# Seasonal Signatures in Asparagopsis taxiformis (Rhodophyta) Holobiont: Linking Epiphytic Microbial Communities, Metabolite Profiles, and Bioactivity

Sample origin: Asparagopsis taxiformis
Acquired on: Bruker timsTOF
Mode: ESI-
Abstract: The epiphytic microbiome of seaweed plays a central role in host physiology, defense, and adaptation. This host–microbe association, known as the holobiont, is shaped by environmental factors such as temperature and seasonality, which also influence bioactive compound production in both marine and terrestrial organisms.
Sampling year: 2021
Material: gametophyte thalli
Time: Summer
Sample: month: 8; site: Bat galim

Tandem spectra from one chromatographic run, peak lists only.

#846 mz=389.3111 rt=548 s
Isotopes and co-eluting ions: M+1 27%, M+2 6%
102.9306 100

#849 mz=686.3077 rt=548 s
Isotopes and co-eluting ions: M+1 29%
126.9035 51
312.2958 48
313.2970 45
641.5754 100

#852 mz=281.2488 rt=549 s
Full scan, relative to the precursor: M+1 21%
234.1934 5
281.2490 100

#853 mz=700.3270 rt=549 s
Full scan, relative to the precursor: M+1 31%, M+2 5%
312.2924 100
313.2947 22
369.0520 20
456.2756 28
476.2775 26
496.2809 22
621.4532 20
641.5770 63
642.5753 20

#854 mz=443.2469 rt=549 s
112.9859 72
397.2748 89
398.2781 100

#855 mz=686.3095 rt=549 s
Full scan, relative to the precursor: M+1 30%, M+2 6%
312.2939 74
626.5698 100

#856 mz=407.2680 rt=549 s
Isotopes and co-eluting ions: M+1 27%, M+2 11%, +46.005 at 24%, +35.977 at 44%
152.9666 7
389.2538 100
390.2576 18
407.2639 33

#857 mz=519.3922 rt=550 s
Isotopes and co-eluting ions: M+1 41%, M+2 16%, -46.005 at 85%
473.3828 100

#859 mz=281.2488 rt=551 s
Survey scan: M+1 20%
184.1876 2
281.2496 100

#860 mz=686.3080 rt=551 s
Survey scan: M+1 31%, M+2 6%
112.9845 37
126.9033 45
312.2902 100
642.5716 50

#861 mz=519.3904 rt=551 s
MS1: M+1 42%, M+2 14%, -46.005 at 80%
473.3859 100

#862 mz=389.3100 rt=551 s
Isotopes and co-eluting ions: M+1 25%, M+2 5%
329.2846 100
329.2948 56

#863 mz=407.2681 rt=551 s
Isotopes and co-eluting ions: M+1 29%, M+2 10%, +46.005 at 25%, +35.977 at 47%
389.2561 100
390.2550 18
391.2301 6
391.2557 6
407.2660 46

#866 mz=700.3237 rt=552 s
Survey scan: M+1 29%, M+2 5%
264.9912 21
312.2782 27
312.2923 100
313.2944 37
456.2709 18
476.2775 31
516.2904 46
641.5707 58

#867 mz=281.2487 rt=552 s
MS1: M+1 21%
201.0009 1
281.2485 100

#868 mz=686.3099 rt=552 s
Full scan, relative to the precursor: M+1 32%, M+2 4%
126.9049 45
312.2907 100
641.5667 60

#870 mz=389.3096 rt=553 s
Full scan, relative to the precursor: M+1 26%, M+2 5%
329.2848 100
389.3081 81

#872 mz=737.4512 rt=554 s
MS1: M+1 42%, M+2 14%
301.2171 2
737.4498 100

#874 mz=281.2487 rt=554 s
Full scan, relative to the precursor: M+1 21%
281.2494 100

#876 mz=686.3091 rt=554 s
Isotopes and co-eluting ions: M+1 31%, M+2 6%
126.9030 88
312.2916 100
370.2337 77
516.2890 77
641.5642 81

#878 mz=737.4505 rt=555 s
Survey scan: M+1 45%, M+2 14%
737.4500 100

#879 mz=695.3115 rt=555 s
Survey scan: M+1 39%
695.3138 100

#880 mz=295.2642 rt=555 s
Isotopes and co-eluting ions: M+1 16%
295.2640 100

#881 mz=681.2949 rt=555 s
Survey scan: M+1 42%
126.9049 100
681.2963 77

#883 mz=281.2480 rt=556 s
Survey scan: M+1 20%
263.2404 3
281.2484 100

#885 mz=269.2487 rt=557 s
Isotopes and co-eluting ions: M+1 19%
269.2493 100

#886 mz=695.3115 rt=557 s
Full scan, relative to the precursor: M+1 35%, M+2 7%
124.9252 26
227.1992 32
695.3126 100

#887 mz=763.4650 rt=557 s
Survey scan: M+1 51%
161.0966 13
329.2873 10
763.4666 100

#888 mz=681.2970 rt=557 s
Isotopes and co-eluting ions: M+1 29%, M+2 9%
126.9045 83
681.2977 100

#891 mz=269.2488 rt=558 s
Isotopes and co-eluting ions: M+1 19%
269.2500 100

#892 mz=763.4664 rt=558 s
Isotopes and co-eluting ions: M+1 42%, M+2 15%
161.1012 8
329.2903 8
763.4657 100

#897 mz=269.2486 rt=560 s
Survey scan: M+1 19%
269.2479 100

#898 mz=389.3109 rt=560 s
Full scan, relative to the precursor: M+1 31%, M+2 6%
329.2877 100

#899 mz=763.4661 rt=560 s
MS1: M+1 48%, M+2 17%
161.0993 23
763.4644 100

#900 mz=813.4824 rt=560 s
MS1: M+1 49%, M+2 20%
713.9805 27
755.5731 15
813.4832 100

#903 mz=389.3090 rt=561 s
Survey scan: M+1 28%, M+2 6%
329.2877 100

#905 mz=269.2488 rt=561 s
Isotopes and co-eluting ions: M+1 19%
269.2488 100

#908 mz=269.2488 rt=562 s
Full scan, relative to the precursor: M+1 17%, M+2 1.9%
269.2480 100

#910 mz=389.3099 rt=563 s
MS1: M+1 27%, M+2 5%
330.2914 100

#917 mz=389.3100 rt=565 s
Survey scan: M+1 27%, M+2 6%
329.2924 100
